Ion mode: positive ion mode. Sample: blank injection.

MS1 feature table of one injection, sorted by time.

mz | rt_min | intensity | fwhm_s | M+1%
300.2772 | 0.14 | 8.9e3 | 16 | -
195.0876 | 0.17 | 2.0e4 | 92 | -
140.0702 | 0.17 | 1.8e4 | 26 | -
216.9791 | 0.17 | 1.4e4 | 18 | -
276.1801 | 0.20 | 1.3e4 | 29 | -
154.0495 | 0.20 | 1.1e4 | 22 | -
131.0564 | 0.20 | 1.1e4 | 16 | -
210.1124 | 0.20 | 9.3e3 | 12 | -
212.0836 | 0.23 | 2.3e4 | 16 | -
385.0898 | 0.27 | 4.9e4 | 102 | -
173.0810 | 0.27 | 1.4e4 | 53 | -
168.0655 | 0.27 | 9.5e3 | 22 | -
194.1287 | 0.30 | 1.3e4 | 31 | -
262.1434 | 0.30 | 1.2e4 | 12 | -
171.1017 | 0.30 | 1.1e4 | 14 | -
681.4823 | 0.30 | 1.0e4 | 10 | -
253.0940 | 0.33 | 1.6e4 | 32 | -
184.0967 | 0.33 | 9.0e3 | 16 | -
202.1436 | 0.37 | 1.4e4 | 44 | -
84.0813 | 0.41 | 8.5e4 | 8 | -
199.1693 | 0.41 | 1.3e4 | 30 | -
300.1802 | 0.41 | 1.0e4 | 15 | -
167.1008 | 0.41 | 9.8e3 | 16 | -
244.1328 | 0.41 | 8.7e3 | 24 | -
140.0817 | 0.44 | 4.7e4 | 126 | -
182.1175 | 0.44 | 1.1e4 | 12 | -
168.0688 | 0.47 | 4.3e4 | 220 | -
164.9705 | 0.47 | 1.1e4 | 30 | -
155.0474 | 0.47 | 1.0e4 | 16 | -
214.0987 | 0.50 | 3.4e4 | 88 | -
150.0661 | 0.50 | 1.4e4 | 20 | -
92.0711 | 0.50 | 1.1e4 | 16 | -
145.0718 | 0.50 | 1.1e4 | 16 | -
127.0753 | 0.50 | 1.0e4 | 24 | -
119.0922 | 0.50 | 8.8e3 | 18 | -
230.1748 | 0.53 | 1.4e4 | 67 | -
207.1591 | 0.53 | 1.3e4 | 8 | -
225.1961 | 0.53 | 1.2e4 | 11 | -
155.0701 | 0.53 | 1.1e4 | 25 | -
227.1388 | 0.57 | 2.1e4 | 95 | -
